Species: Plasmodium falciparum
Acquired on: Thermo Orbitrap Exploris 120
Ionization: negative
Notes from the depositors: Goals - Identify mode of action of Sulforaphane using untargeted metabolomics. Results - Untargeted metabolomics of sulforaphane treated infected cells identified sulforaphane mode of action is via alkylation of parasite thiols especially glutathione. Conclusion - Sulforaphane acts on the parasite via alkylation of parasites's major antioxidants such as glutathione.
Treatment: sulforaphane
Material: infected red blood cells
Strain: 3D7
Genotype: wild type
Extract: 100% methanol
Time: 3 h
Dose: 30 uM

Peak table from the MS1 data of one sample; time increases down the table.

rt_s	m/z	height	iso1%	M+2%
554	260.089	1.4e5	-	-
554	790.189	9.0e4	38	-
554	378.134	1.7e5	25	-
555	505.087	4.7e5	-	-
555	716.175	1.0e5	40	-
555	328.046	9.0e4	-	-
555	364.118	6.6e4	-	-
557	587.231	9.0e4	-	-
557	514.357	8.3e4	-	-
558	448.230	6.3e5	23	5
558	273.076	1.2e5	-	-
559	82.278	1.9e5	-	-
559	283.078	1.5e5	-	-
559	93.020	7.8e4	-	-
560	462.246	2.2e5	29	-
560	356.171	1.4e5	-	-
561	225.099	4.5e5	14	-
561	288.156	1.4e5	-	-
561	467.127	8.0e4	-	-
561	254.067	6.6e4	-	-
562	514.345	1.8e5	-	-
562	471.215	7.2e4	-	-
564	91.030	1.1e5	-	-
565	175.072	2.4e5	-	-
565	528.738	1.5e5	40	-
565	517.164	7.9e4	-	-
565	473.311	7.6e4	-	-
566	211.084	5.1e5	7	-
566	627.409	9.0e4	-	-
567	194.906	4.8e5	-	-
568	528.237	3.4e5	17	-
568	90.971	6.7e4	-	-
569	689.428	2.1e5	38	-
569	969.705	1.9e5	-	-
569	611.403	1.3e5	-	-
569	93.020	6.8e4	-	-
570	128.072	3.4e5	-	-
570	714.478	3.0e5	-	-
570	504.210	1.5e5	-	-
570	597.387	1.5e5	-	-
570	251.115	1.4e5	-	-
570	359.157	1.3e5	-	-
570	618.391	7.1e4	-	-
571	745.543	2.0e5	22	-
571	261.055	1.1e5	-	-
571	592.347	1.0e5	-	-
571	168.050	9.4e4	-	-
571	189.077	9.4e4	-	-
571	276.109	9.2e4	-	-
571	82.616	8.9e4	-	-
571	746.517	8.9e4	-	-
571	279.180	6.9e4	-	-
571	817.512	6.8e4	40	-
572	306.219	7.1e4	-	-
573	194.906	4.9e5	-	-
573	795.434	3.6e5	59	-
573	587.231	1.6e5	-	-
574	717.485	1.5e5	44	-
574	771.568	1.1e5	-	-
574	677.443	6.7e4	45	-
575	713.474	6.6e5	-	-
575	731.528	2.9e5	-	-
575	715.470	2.1e5	45	-
575	224.056	1.9e5	-	-
575	191.056	1.9e5	-	-
575	399.250	1.8e5	-	-
575	623.333	1.7e5	-	-
575	378.097	1.2e5	-	-
575	166.984	9.1e4	-	-
575	601.382	9.1e4	-	-
575	215.056	7.0e4	-	-
575	149.045	5.9e5	-	-
575	140.072	8.3e4	-	-
576	205.083	3.4e5	-	-
576	955.689	3.2e5	64	22
576	631.248	1.0e5	39	-
576	859.345	1.0e5	-	-
576	759.559	9.7e4	-	-
576	663.426	8.9e4	-	-
576	657.420	7.5e4	-	-
576	75.278	7.4e4	-	-
576	732.520	7.2e4	-	-
577	679.504	1.7e5	19	-
577	206.047	1.2e5	-	-
577	308.057	1.0e5	-	-
577	742.425	7.7e4	39	-
578	591.343	3.1e5	-	-
578	587.231	1.8e5	-	-
578	668.333	1.2e5	-	-
578	426.163	1.2e5	-	-
578	503.352	8.1e4	-	-
579	209.067	1.0e5	-	-
580	572.080	1.3e5	-	-
580	200.056	1.1e5	-	-
580	858.844	9.3e4	69	-
580	261.138	7.9e4	-	-
582	150.042	1.6e5	-	-
582	970.708	1.3e5	31	-
582	389.168	1.2e5	-	-
582	260.114	6.9e4	-	-
